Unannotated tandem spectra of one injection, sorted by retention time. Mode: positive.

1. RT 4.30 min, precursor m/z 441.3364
# major, 25-100%
63.9020	81.0703	85.0650	93.0703	95.0858	105.0701	107.0857	109.1015	119.0855	121.1012	123.1168	133.1013	135.1168	145.1012	147.1169	149.1322	157.1006	159.1168	161.1324	163.1485	171.1167	173.1325	175.1481	185.1322	187.1477	189.1641	199.1479	201.1638

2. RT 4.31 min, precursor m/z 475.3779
# major, 25-100%
81.0704	93.0703	95.0859	97.1017	105.0702	107.0859	109.1015	119.0858	121.1013	123.1171	133.1013	135.1169	145.1013	147.1169	149.1326	159.1169	161.1326	163.1481	175.1481	177.1637	187.1482	189.1637	201.1636	203.1797	215.1794
# minor, 0-25%
63.9135	69.0705	83.0860

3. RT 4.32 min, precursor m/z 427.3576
# major, 25-100%
81.0705	83.0861	93.0704	95.0860	97.1017	105.0702	107.0859	109.1015	119.0858	121.1015	123.1170	133.1013	135.1169	147.1169	149.1326	161.1327	175.1483	177.1638	189.1639	203.1796
# minor, 0-25%
67.0548	69.0705	163.1483	167.1065	173.1324	181.1223	187.1484	191.1795

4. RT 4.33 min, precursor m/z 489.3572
# major, 25-100%
63.9143	69.0706	81.0704	93.0702	95.0860	99.0445	105.0705	107.0859	109.1015	119.0858	121.1014	123.1171	131.0858	133.1014	135.1169	145.1013	147.1169	149.1327	157.1012	159.1170	161.1329	171.1169	173.1325	175.1481	185.1331	187.1483	199.1483	201.1638

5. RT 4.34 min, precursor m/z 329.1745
# major, 25-100%
199.1117	215.1063	227.1065	251.1064	251.1429	265.1585	269.1535	275.1429	278.1300	283.1693	293.1535	311.1639	329.1746
# minor, 0-25%
95.0860	173.0593	209.0961	211.1111	213.0917	223.1116	225.1271	239.1421	241.1224	241.1582	250.1349	253.1224	255.1381	267.1378	268.1459

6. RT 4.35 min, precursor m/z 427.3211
# major, 25-100%
63.9128	81.0704	83.0861	93.0704	95.0860	97.1016	105.0702	107.0859	109.1016	119.0858	121.1014	123.1171	131.0858	133.1014	135.1170	145.1012	147.1169	149.1325	159.1168	161.1326	173.1325	175.1484	177.1278	177.1638	185.1326	187.1482	189.1638	203.1793

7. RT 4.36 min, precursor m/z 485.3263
# major, 25-100%
467.3148	485.3311
# minor, 0-25%
64.0303	64.0340	81.0707	95.0860	97.0652	107.0860	109.1017	119.0859	121.1016	133.1015	135.0805	135.1171	145.1010	147.1171	149.0963	159.1175	161.1329	171.1168	173.1331	175.1480	185.1329	187.1483	189.1641	199.1488	201.1644	468.3195

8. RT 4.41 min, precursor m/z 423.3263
# major, 25-100%
63.9583	81.0704	85.0652	93.0704	95.0860	107.0858	109.1015	119.0857	121.1015	123.1171	133.1012	135.1168	145.1011	147.1169	149.1327	157.1013	159.1168	161.1325	171.1167	173.1327	175.1477	185.1326	187.1482	199.1483	201.1641	203.1429	405.3162	423.3265

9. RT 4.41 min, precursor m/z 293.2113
# major, 25-100%
55.0549	57.0708	63.9139	67.0549	79.0549	81.0703	83.0861	85.0651	91.0547	93.0703	95.0496	95.0859	97.1016	105.0701	107.0494	107.0860	109.1013	119.0859	121.1014	125.0966	133.1013	137.0961	149.0961	151.1118	163.1118
# minor, 0-25%
69.0704	147.1169	275.2001

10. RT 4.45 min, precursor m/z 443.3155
# major, 25-100%
63.9851	69.0705	81.0704	83.0860	93.0703	95.0860	97.1016	105.0701	107.0858	109.1015	119.0858	121.1012	133.1011	135.1167	145.1013	147.1167	149.1328	159.1169	161.1324	163.1485	173.1324	175.1480	187.1483	189.1275	189.1635	207.1379	235.1686	407.2943

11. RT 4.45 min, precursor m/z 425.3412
# major, 25-100%
69.0705	81.0704	83.0861	93.0703	95.0860	97.1016	105.0702	107.0859	109.1015	119.0858	121.1013	123.1170	131.0858	133.1012	135.1169	145.1011	147.1170	149.1326	159.1170	161.1325	173.1326	175.1483	185.1322	187.1479	189.1633	199.1481	201.1638
# minor, 0-25%
163.1477

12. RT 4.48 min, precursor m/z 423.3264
# major, 25-100%
69.0705	81.0704	83.0861	93.0703	95.0859	97.1014	105.0702	107.0859	109.1014	119.0857	121.1013	133.1011	135.1169	145.1010	147.1167	159.1168	161.1323	171.1170	173.1324	175.1481	185.1321	187.1482	189.1637	199.1484	201.1638	213.1637	253.1954	423.3251

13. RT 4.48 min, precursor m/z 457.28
# major, 25-100%
95.0859	109.1015	121.1014	457.2771
# minor, 0-25%
81.0704	85.0654	93.0701	105.0701	107.0858	119.0857	133.1011	135.1169	145.1012	147.1169	149.1324	159.1169	161.1325	163.1481	173.1323	175.1482	177.1275	185.1322	187.1483	189.1642	199.1478	201.1634	203.1432	421.3108

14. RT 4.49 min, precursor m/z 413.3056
# major, 25-100%
64.0083	81.0704	95.0860	107.0856	109.1014	119.0856	121.1013	133.1012	135.1168	147.1167	149.1324	159.1169	161.1323	173.1328	175.1475	235.1688
# minor, 0-25%
69.0705	83.0860	93.0701	97.0652	97.1016	145.1011	163.1478	177.1276	189.1640	191.1430	193.1224	395.2957

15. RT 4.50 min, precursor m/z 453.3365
# major, 25-100%
63.9112	69.0705	81.0704	83.0860	95.0859	97.1015	105.0703	107.0859	109.1014	119.0857	121.1013	123.1169	133.1013	135.1170	145.1011	147.1168	149.1321	159.1169	161.1324	171.1168	173.1325	175.1481	185.1324	187.1477	189.1638	199.1481	201.1638	453.3399

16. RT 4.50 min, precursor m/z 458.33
# major, 25-100%
81.0705	85.0653	93.0702	95.0858	105.0701	107.0858	109.1014	119.0858	121.1013	123.1167	133.1011	135.1168	145.1011	147.1168	149.1326	159.1170	161.1323	163.1482	171.1172	173.1324	175.1481	185.1324	187.1481	189.1639	191.1433	199.1482	203.1429	421.3105

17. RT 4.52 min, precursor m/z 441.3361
# major, 25-100%
69.0705	81.0704	83.0861	93.0702	95.0859	105.0701	107.0857	109.1014	119.0857	121.1012	123.1169	131.0854	133.1012	135.1169	145.1012	147.1168	149.1321	159.1169	161.1321	163.1479	171.1169	173.1324	175.1482	185.1325	187.1479	189.1641	199.1479	205.1584

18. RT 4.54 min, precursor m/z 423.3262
# major, 25-100%
81.0704	83.0861	93.0703	95.0861	105.0702	107.0859	109.1016	119.0858	121.1015	131.0857	133.1014	135.1170	145.1012	147.1169	157.1013	159.1171	161.1326	171.1168	173.1324	175.1482	185.1327	187.1483	199.1482	201.1639	203.1431	213.1638	227.1794	423.3270

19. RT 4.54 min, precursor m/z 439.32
# major, 25-100%
69.0705	81.0705	93.0705	95.0860	105.0701	107.0859	109.1014	119.0858	121.1014	123.1174	131.0858	133.1013	135.1170	145.1013	147.1169	149.1326	157.1015	159.1171	161.1322	171.1168	173.1326	175.1486	185.1327	187.1482	189.1635	199.1486	201.1638	203.1432

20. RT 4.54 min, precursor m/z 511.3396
# major, 25-100%
63.9427	493.3304	494.3345	511.3442
# minor, 0-25%
133.1008	147.1166	161.1322

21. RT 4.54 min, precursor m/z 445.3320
# major, 25-100%
81.0705	85.0654	95.0860	107.0859	109.1016	119.0860	121.1016	123.1169	133.1015	135.1171	137.1328	145.1013	147.1168	149.1327	159.1168	161.1326	163.1117	163.1480	173.1327	175.1482	185.1332	187.1481	191.1436	199.1486	203.1433	209.1541	219.1742	379.3001

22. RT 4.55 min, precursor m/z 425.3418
# major, 25-100%
81.0705	93.0704	95.0860	107.0860	109.1016	119.0859	121.1015	123.1172	133.1014	135.1171	145.1013	147.1171	149.1327	159.1170	161.1326	173.1328	175.1484	187.1483	189.1641	201.1641
# minor, 0-25%
69.0706	83.0861	85.0654	105.0702	163.1481	185.1331	199.1483	205.1591

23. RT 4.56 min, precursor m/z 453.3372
# major, 25-100%
69.0705	81.0704	83.0859	93.0704	95.0860	97.1014	105.0701	107.0858	109.1014	119.0855	121.1014	133.1012	135.1169	145.1007	147.1168	149.1328	159.1169	161.1327	173.1324	175.1481	185.1320	187.1484	189.1279	189.1636	199.1481	201.1633	213.1644	247.1687

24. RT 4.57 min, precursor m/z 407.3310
# major, 25-100%
81.0704	93.0702	95.0859	105.0702	107.0859	109.1014	119.0858	121.1012	123.1170	133.1013	135.1168	145.1012	147.1167	149.1326	159.1165	161.1324	163.1481	173.1324	175.1480	177.1272	187.1481	189.1633	201.1637	213.1639	215.1792	335.2723	407.3316
# minor, 0-25%
185.1320

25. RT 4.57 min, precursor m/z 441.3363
# major, 25-100%
69.0705	81.0704	85.0655	93.0702	95.0859	105.0703	107.0859	109.1015	119.0859	121.1013	123.1173	131.0857	133.1012	135.1170	145.1012	147.1169	149.1326	159.1169	161.1325	163.1478	171.1168	173.1324	175.1483	185.1328	187.1482	189.1641	199.1482	201.1638

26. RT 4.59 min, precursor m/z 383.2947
# major, 25-100%
67.0548	81.0704	93.0703	95.0859	105.0702	107.0858	109.1014	119.0858	121.1013	127.0753	133.1012	135.1168	145.1011	147.1167	159.1167	161.1323
# minor, 0-25%
69.0704	83.0860	91.0545	97.1015	99.0444	131.0855	149.1326	171.1168	173.1325	185.1325	187.1477	199.1481

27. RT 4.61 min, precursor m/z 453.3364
# major, 25-100%
63.9914	69.0705	81.0704	83.0860	93.0702	95.0859	97.1014	105.0702	107.0858	109.1015	119.0857	121.1013	133.1012	135.1167	145.1009	147.1168	149.1324	157.1011	159.1168	161.1322	171.1164	173.1322	175.1479	185.1328	187.1480	189.1638	199.1476	201.1639

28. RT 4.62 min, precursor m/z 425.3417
# major, 25-100%
69.0706	81.0703	95.0859	105.0702	107.0858	109.1014	119.0857	121.1013	123.1170	131.0854	133.1012	135.1168	145.1011	147.1167	149.1324	159.1168	161.1325	163.1481	173.1323	175.1482	177.1635	185.1325	187.1481	189.1637	201.1639	215.1791	383.2955	425.3420

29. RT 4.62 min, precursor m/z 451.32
# major, 25-100%
81.0704	93.0703	95.0859	105.0703	107.0859	109.1015	119.0858	121.1014	133.1013	135.1170	145.1012	147.1169	149.0961	157.1012	159.1168	161.1324	171.1168	173.1325	175.1480	185.1326	187.1480	189.1277	197.1323	199.1482	201.1636	203.1427	433.3119	451.3255

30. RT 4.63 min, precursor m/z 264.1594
# major, 25-100%
123.0442	166.0498
# minor, 0-25%
57.0705	63.8893	93.0338	95.0495	111.0442	124.0475	149.0233	167.0533	264.1592

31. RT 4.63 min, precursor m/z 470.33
# major, 25-100%
81.0704	93.0702	95.0859	105.0700	107.0858	109.1014	119.0856	121.1012	123.1169	131.0854	133.1011	135.1167	145.1012	147.1167	149.1324	157.1009	159.1166	161.1324	163.1482	171.1166	173.1324	175.1480	185.1326	187.1481	189.1635	191.1429	199.1480	201.1637

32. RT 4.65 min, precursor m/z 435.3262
# major, 25-100%
81.0704	93.0702	95.0859	105.0700	107.0858	109.1014	119.0856	121.1013	133.1012	135.0805	135.1168	137.0961	145.1011	147.1167	149.0960	157.1011	159.1168	161.1323	163.1478	171.1166	173.1324	185.1324	187.1481	189.1273	199.1480	201.1637	213.1636	435.3257

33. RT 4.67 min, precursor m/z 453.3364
# major, 25-100%
63.9192	81.0705	93.0702	95.0859	105.0701	107.0858	109.1015	119.0857	121.1013	123.1171	133.1013	135.0807	135.1167	137.0962	145.1011	147.1169	149.0963	149.1323	157.1015	159.1170	161.1325	171.1172	173.1326	175.1479	185.1324	187.1478	199.1483	201.1639

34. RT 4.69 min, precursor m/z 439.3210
# major, 25-100%
63.9148	69.0705	81.0703	85.0654	93.0702	95.0859	105.0701	107.0859	109.1014	119.0858	121.1014	123.1171	133.1012	135.1170	145.1010	147.1169	149.1326	159.1169	161.1325	171.1169	173.1325	175.1485	185.1329	187.1483	189.1635	199.1483	201.1637	203.1433

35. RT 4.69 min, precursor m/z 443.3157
# major, 25-100%
81.0704	93.0702	95.0860	107.0859	109.1015	121.1014	133.1014	135.1170	147.1169	149.1325	159.1171	161.1324	175.1480
# minor, 0-25%
69.0704	97.0653	105.0702	119.0855	123.1171	145.1011	163.1482	173.1327	177.1638	185.1322	187.1479	189.1637	199.1480	201.1638	313.2171

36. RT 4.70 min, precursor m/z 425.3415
# major, 25-100%
63.9216	63.9254	69.0704	81.0704	93.0703	95.0860	105.0701	107.0859	109.1015	119.0857	121.1013	123.1170	131.0858	133.1013	135.1167	145.1012	147.1170	149.1321	159.1170	161.1324	163.1480	171.1170	173.1325	175.1483	177.1639	187.1483	189.1640	201.1638

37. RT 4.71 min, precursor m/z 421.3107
# major, 25-100%
85.0653	95.0859	107.0859	109.1014	119.0857	121.1014	133.1013	135.0806	135.1167	137.0961	145.1014	147.1168	149.0961	157.1011	159.1169	161.1323	171.1167	173.1326	175.1479	185.1322	187.1478	189.1273	197.1325	199.1483	201.1269	203.1432	215.1432	421.3095

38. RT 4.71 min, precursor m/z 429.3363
# major, 25-100%
81.0704	95.0860	107.0859	109.1015	119.0858	121.1013	123.1173	133.1014	135.1169	145.1013	147.1166	149.1325	159.1171	161.1325	163.1480	175.1483	177.1638	187.1482	189.1639	201.1638	203.1795
# minor, 0-25%
93.0703	105.0701	149.0232	173.1327	193.0500	215.1787	341.0645

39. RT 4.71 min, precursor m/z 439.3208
# major, 25-100%
81.0704	85.0653	93.0702	95.0859	107.0858	109.1015	119.0858	121.1014	123.1171	133.1013	135.0804	135.1169	137.0959	145.1008	147.1168	149.0962	149.1326	159.1168	161.1327	173.1326	175.1479	185.1328	187.1483	189.1637	201.1633	203.1428
# minor, 0-25%
105.0704	163.1477

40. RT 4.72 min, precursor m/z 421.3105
# major, 25-100%
81.0704	85.0653	93.0702	95.0859	107.0858	109.1014	119.0856	121.1013	133.1012	135.0804	135.1167	137.0961	145.1011	147.1167	149.0961	157.1011	159.1167	161.1324	171.1167	173.1325	175.1480	185.1323	187.1480	189.1274	201.1271	203.1430	215.1433	421.3093

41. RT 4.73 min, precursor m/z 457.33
# major, 25-100%
69.0705	81.0703	83.0860	95.0859	97.1016	105.0702	107.0858	109.1014	119.0857	121.1014	123.1170	133.1013	135.1167	147.1168	149.1326	161.1325	163.1481	175.1481	189.1638	203.1800	207.1378	235.1692
# minor, 0-25%
93.0703	145.1010	159.1167	193.1229	201.1636	249.1846

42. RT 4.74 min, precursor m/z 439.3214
# major, 25-100%
81.0703	85.0652	93.0701	95.0859	105.0701	107.0857	109.1015	119.0856	121.1013	123.1172	133.1011	135.0804	135.1169	137.0961	145.1011	147.1166	149.0958	149.1321	159.1169	161.1328	173.1323	175.1476	185.1319	187.1480	189.1641	201.1639	203.1424	215.1786

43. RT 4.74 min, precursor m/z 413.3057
# major, 25-100%
63.9096	81.0704	95.0860	107.0858	109.1014	119.0857	121.1013	133.1012	135.1168	145.1011	147.1167	159.1169	161.1324	171.1166	173.1327	177.1275	187.1482	266.0960	271.2054	377.2827	395.2953	413.3060
# minor, 0-25%
93.0705	123.0805	149.1323	151.1121	259.2060	294.1279

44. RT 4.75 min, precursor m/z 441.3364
# major, 25-100%
81.0704	83.0860	85.0652	95.0859	97.1015	105.0702	107.0858	109.1014	119.0857	121.1013	123.1169	133.1012	135.1170	145.1012	147.1168	149.1324	159.1169	161.1324	171.1169	173.1325	175.1481	185.1325	187.1481	191.1428	201.1637	203.1428	205.1587	423.3256

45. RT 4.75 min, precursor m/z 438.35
# major, 25-100%
81.0704	93.0703	95.0859	105.0701	107.0858	109.1015	119.0857	121.1013	123.1169	133.1012	135.1167	145.1012	147.1169	149.1324	159.1168	161.1325	171.1166	173.1326	175.1481	185.1329	187.1481	189.1642	199.1480	201.1641	203.1432	213.1634	215.1792	419.3307

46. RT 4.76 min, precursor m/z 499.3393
# major, 25-100%
481.3293	499.3401
# minor, 0-25%
463.3161	482.3326

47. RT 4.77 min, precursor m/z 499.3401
# major, 25-100%
481.3297	482.3331	499.3401
# minor, 0-25%
483.3364

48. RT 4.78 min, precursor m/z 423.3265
# major, 25-100%
81.0707	85.0657	95.0863	105.0707	107.0863	109.1019	119.0861	121.1018	133.1017	135.1175	145.1017	147.1175	149.1331	159.1176	161.1332	163.1486	173.1332	175.1488	185.1332	187.1490	199.1491	201.1646	203.1440	213.1641	217.1598	231.1754	405.3172	423.3278

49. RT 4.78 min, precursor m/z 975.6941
# major, 25-100%
481.3308	499.3415
# minor, 0-25%
482.3337	500.3450

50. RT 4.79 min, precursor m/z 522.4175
# major, 25-100%
63.9970
# minor, 0-25%
54.9080	64.0000	360.1590	390.8027

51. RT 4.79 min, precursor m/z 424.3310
# major, 25-100%
69.0708	81.0708	85.0657	95.0864	107.0863	109.1019	119.0863	121.1019	133.1019	135.1176	145.1019	147.1176	157.1019	159.1175	161.1333	171.1179	173.1333	175.1489	187.1490	189.1647	199.1493	201.1647	203.1441	213.1647	229.1600	231.1755	405.3167	424.3313

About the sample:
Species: Euphorbiaceae
Acquired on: Q-Exactive Plus
Preparation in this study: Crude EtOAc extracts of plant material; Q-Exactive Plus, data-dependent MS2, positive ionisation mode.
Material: plant crude extract
Extract: ethyl acetate
Method: Q-Exactive Plus, ddMS2, positive mode
Setting: New Caledonia
Study: New Caledonian Euphorbiaceae part1
